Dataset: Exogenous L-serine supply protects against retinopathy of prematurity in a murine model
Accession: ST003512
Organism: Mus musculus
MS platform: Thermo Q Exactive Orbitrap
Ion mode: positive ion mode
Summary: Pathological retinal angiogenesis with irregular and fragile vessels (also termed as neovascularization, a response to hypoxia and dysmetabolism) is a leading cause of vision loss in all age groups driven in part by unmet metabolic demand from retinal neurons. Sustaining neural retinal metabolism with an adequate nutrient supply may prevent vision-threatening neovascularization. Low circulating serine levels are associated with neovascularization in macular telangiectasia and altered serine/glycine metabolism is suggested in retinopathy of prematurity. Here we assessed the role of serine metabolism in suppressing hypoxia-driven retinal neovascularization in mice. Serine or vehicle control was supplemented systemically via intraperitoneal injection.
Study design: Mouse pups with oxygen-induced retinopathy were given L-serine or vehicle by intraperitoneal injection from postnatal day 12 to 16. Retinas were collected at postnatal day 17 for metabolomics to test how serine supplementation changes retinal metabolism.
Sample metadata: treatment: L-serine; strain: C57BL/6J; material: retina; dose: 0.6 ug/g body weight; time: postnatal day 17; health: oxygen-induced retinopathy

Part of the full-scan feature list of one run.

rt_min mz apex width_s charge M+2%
8.04 205.0811 3.2e4 17 - -
8.06 211.0681 1.6e5 17 1 -
8.06 137.0753 1.3e5 6 - -
8.06 230.1378 9.7e4 12 - -
8.06 133.0988 6.7e4 13 - -
8.06 91.1073 6.4e4 16 - -
8.06 171.0757 4.9e4 17 - -
8.06 308.0400 2.4e4 26 - -
8.09 172.0597 2.2e5 16 1 -
8.09 86.1116 7.8e4 8 - -
8.09 274.1637 5.3e4 16 - -
8.09 139.0893 4.9e4 10 - -
8.09 227.0420 3.9e4 17 - -
8.09 147.0759 2.8e4 13 - -
8.11 86.0826 8.1e4 16 - -
8.13 269.1233 5.5e4 17 - -
8.13 176.0651 4.6e4 14 - -
8.13 210.0784 3.9e4 17 - -
8.15 115.0866 1.9e5 14 - -
8.15 217.0675 8.2e4 14 - -
8.15 337.1459 2.8e4 17 - -
8.15 227.0630 2.2e4 16 - -
8.17 103.9554 1.6e5 9 - -
8.17 105.9536 6.7e4 21 - -
8.19 112.9999 2.0e5 17 - -
8.19 187.0359 7.1e4 16 - -
8.19 209.0178 4.9e4 14 - -
8.19 70.0657 4.2e4 31 - -
8.19 239.0003 3.6e4 25 - -
8.21 281.0472 4.2e4 21 - -
8.21 786.1610 3.5e4 13 1 -
8.21 234.9173 3.3e4 33 - -
8.24 229.0494 7.8e4 17 - -
8.24 218.1949 6.5e4 12 - -
8.24 148.0963 3.5e4 16 - -
8.24 190.0501 3.0e4 16 - -
8.26 144.1016 5.4e4 21 - -
8.26 144.9498 4.4e4 19 - -
8.26 159.0647 3.2e4 12 - -
8.26 206.0240 2.3e4 15 - -
8.26 191.1101 2.2e4 38 - -
8.28 121.9661 1.1e5 48 - -
8.28 295.1277 9.5e4 11 - -
8.28 117.0572 4.7e4 6 - -
8.28 192.8872 3.5e4 43 - -
8.28 318.1900 3.1e4 18 - -
8.28 322.8463 2.5e4 41 - -
8.28 225.0971 2.3e4 10 - -
8.28 138.0577 2.1e4 22 - -
8.28 263.0367 2.1e4 20 - -
8.30 103.9554 1.3e5 27 - -
8.30 105.9535 7.1e4 8 - -
8.30 231.1693 3.7e4 16 - -
8.30 139.0175 3.3e4 54 - -
8.30 267.1077 2.3e4 16 - -
8.33 473.1766 2.4e5 14 1 -
8.33 249.0599 8.6e4 15 1 -
8.33 145.0133 4.5e4 26 - -
8.33 283.0733 3.3e4 16 - -
8.33 265.0338 3.3e4 7 - -
8.33 194.8854 2.7e4 35 - -
8.33 349.0732 2.6e4 29 - -
8.35 188.1169 1.1e5 14 - -
8.35 430.1555 9.4e4 14 1 -
8.35 91.0546 8.6e4 18 - -
8.35 205.1493 6.2e4 12 - -
8.35 240.0524 4.3e4 15 - -
8.35 130.0236 3.0e4 13 - -
8.35 84.0312 3.0e4 13 - -
8.35 750.5605 2.2e4 37 - -
8.38 85.0481 2.3e5 14 - -
8.38 184.0574 2.2e5 16 - -
8.38 243.0520 2.1e5 12 1 -
8.38 170.0594 2.0e5 15 1 -
8.38 261.1434 1.2e5 11 - -
8.38 99.0443 8.4e4 15 - -
8.38 130.0648 8.0e4 16 - -
8.38 143.0725 7.8e4 15 - -
8.38 117.0573 7.2e4 11 - -
8.38 409.1854 6.8e4 11 1 -
8.38 245.1485 4.6e4 15 - -
8.38 160.0752 4.2e4 18 - -
8.38 95.0130 3.8e4 15 - -
8.38 238.0733 3.4e4 15 - -
8.40 142.0649 7.7e4 14 - -
8.40 201.0862 5.2e4 11 - -
8.40 115.0543 4.7e4 16 - -
8.40 114.0550 4.5e4 16 - -
8.40 154.1221 3.1e4 60 - -
8.40 283.1251 2.3e4 9 - -
8.40 240.0945 2.3e4 9 - -
8.40 136.0632 2.1e4 19 - -
8.40 329.1365 2.1e4 16 - -
8.42 101.0711 2.3e5 7 - -
8.42 110.0713 1.2e5 5 - -
8.42 112.0870 1.2e5 7 - -
8.42 140.0814 1.0e5 8 - -
8.42 137.0743 9.9e4 7 - -
8.42 97.0763 9.4e4 5 - -
8.42 83.0608 7.1e4 5 - -
